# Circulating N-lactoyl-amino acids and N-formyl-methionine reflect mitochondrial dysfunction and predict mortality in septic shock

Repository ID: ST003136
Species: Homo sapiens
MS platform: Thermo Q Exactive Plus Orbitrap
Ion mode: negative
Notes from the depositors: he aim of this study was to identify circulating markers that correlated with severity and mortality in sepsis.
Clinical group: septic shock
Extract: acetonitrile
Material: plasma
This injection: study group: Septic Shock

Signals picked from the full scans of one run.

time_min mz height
4.79 538.098 7.9e4
4.79 181.064 6.9e4
4.81 342.083 1.5e6
4.81 103.040 1.5e6
4.81 509.128 7.5e5
4.81 651.168 7.0e5
4.81 669.179 6.6e5
4.81 217.083 5.8e5
4.81 196.062 4.8e5
4.81 756.284 4.5e5
4.81 244.094 3.6e5
4.81 471.126 3.3e5
4.81 136.040 3.0e5
4.81 243.018 2.9e5
4.81 541.266 2.7e5
4.81 154.062 2.6e5
4.81 544.178 2.3e5
4.81 122.025 2.1e5
4.81 404.102 1.5e5
4.81 443.168 1.4e5
4.81 345.050 1.3e5
4.81 498.107 1.1e5
4.81 655.164 9.8e4
4.81 236.060 8.4e4
4.81 395.030 7.7e4
4.83 463.136 1.7e6
4.83 107.038 7.1e5
4.83 165.023 6.2e5
4.83 790.232 5.3e5
4.83 159.066 3.2e5
4.83 691.139 1.7e5
4.83 427.015 1.4e5
4.83 472.110 9.3e4
4.83 72.009 8.4e4
4.85 490.120 1.1e6
4.85 518.115 8.6e5
4.85 81.524 7.5e5
4.85 72.690 7.2e5
4.85 362.066 3.9e5
4.85 504.136 3.8e5
4.85 134.028 2.5e5
4.85 189.088 2.3e5
4.85 146.082 2.2e5
4.85 480.091 2.1e5
4.85 423.059 2.1e5
4.85 507.155 2.0e5
4.85 115.004 1.9e5
4.85 152.996 1.8e5
4.85 408.091 1.7e5
4.85 146.025 1.6e5
4.85 72.689 1.5e5
4.85 163.298 1.2e5
4.85 980.279 1.1e5
4.85 267.124 1.1e5
4.85 200.969 9.9e4
4.85 167.021 9.1e4
4.85 144.006 9.0e4
4.85 207.015 8.2e4
4.85 261.007 7.6e4
4.85 158.939 7.4e4
4.85 278.067 7.0e4
4.85 134.025 6.7e4
4.87 455.131 1.2e6
4.87 473.141 8.9e5
4.87 72.577 4.6e5
4.87 421.009 3.6e5
4.87 389.083 2.8e5
4.87 128.029 2.7e5
4.87 188.093 2.4e5
4.87 296.135 2.1e5
4.87 117.069 2.1e5
4.87 364.044 2.0e5
4.87 236.056 1.9e5
4.87 374.074 1.8e5
4.87 220.065 1.7e5
4.87 350.109 1.6e5
4.87 218.103 1.5e5
4.87 227.023 1.3e5
4.87 270.025 1.2e5
4.87 72.577 1.2e5
4.87 118.030 1.1e5
4.87 263.009 1.1e5
4.87 502.120 9.2e4
4.87 191.015 8.7e4
4.87 156.053 8.2e4
4.87 506.116 6.7e4
4.89 426.014 7.4e5
4.89 299.077 7.4e5
4.89 79.957 7.0e5
4.89 74.025 4.3e5
4.89 618.204 4.1e5
4.89 326.287 3.7e5
4.89 778.198 2.5e5
4.89 626.174 2.2e5
4.89 215.104 2.1e5
4.89 104.036 2.0e5
4.89 198.075 1.6e5
4.89 84.046 1.5e5
4.89 92.975 9.4e4
4.89 306.101 8.0e4
4.89 102.064 7.3e4
4.89 199.007 7.3e4
4.89 212.953 6.5e4
4.89 198.992 6.3e4
4.91 174.077 6.4e5
4.91 125.007 2.6e5
4.91 257.078 1.9e5
4.91 194.057 1.7e5
4.91 481.114 1.6e5
4.91 125.005 1.3e5
4.93 473.085 1.0e6
4.93 206.961 9.8e5
4.93 223.098 6.7e5
4.93 179.108 4.5e5
4.93 88.041 3.1e5
4.93 176.002 2.8e5
4.93 197.013 2.6e5
4.93 357.083 2.4e5
4.93 227.961 2.3e5
4.93 310.076 2.1e5
4.93 145.051 1.7e5
4.93 93.010 1.6e5
4.93 273.000 1.6e5
4.93 392.157 1.3e5
4.93 503.098 1.3e5
4.93 313.057 1.3e5
4.93 409.044 1.2e5
4.93 477.112 1.0e5
4.93 240.015 9.9e4
4.93 286.978 9.9e4
4.93 800.181 8.5e4
4.95 331.072 5.7e5
4.95 433.208 5.3e5
4.95 496.158 5.0e5
4.95 230.067 4.5e5
4.95 900.862 2.3e5
4.95 489.060 1.1e5
4.95 292.140 9.0e4
4.95 90.010 7.9e4
4.95 91.051 6.4e4
4.97 378.073 1.1e6
4.97 158.119 1.4e5
4.97 226.987 1.4e5
4.97 500.152 1.0e5
4.97 137.024 8.6e4
4.99 241.980 5.8e5
4.99 356.147 5.7e5
4.99 293.069 2.9e5
4.99 529.204 2.2e5
4.99 348.103 2.1e5
4.99 351.074 1.7e5
5.01 135.040 1.6e6
5.01 193.018 1.6e6
5.01 462.146 1.5e6
5.01 327.073 1.1e6
5.01 287.162 8.1e5
5.01 247.094 6.6e5
5.01 213.113 5.9e5
5.01 225.077 4.3e5
5.01 611.174 3.1e5
5.01 286.166 2.0e5
5.03 342.083 1.3e6
5.03 230.569 1.3e6
5.03 128.072 8.3e5
5.03 142.051 7.9e5
5.03 454.093 7.5e5
5.03 211.098 3.3e5
5.03 183.041 3.1e5
5.03 343.067 2.8e5
5.03 418.082 2.6e5
5.03 283.119 2.3e5
5.03 244.083 2.2e5
5.03 516.154 2.1e5
5.03 206.010 2.1e5
5.05 243.124 1.6e6
5.05 203.068 1.6e6
5.05 144.030 1.2e6
5.05 160.062 1.1e6
5.05 160.025 1.1e6
5.05 187.036 1.1e6
5.05 328.068 9.9e5
5.05 348.070 9.9e5
5.05 466.157 9.7e5
5.05 384.151 9.3e5
5.05 308.081 9.1e5
5.05 194.960 8.8e5
5.05 528.117 8.8e5
5.05 196.059 7.6e5
5.05 243.062 6.7e5
5.05 382.136 6.3e5
5.05 292.119 5.6e5
5.05 236.060 4.0e5
5.05 96.021 3.5e5
5.05 162.023 3.5e5
5.05 539.250 3.4e5
5.05 470.162 3.4e5
5.05 239.060 3.3e5
5.05 88.988 2.6e5
5.05 242.104 2.4e5
5.06 375.141 1.7e6
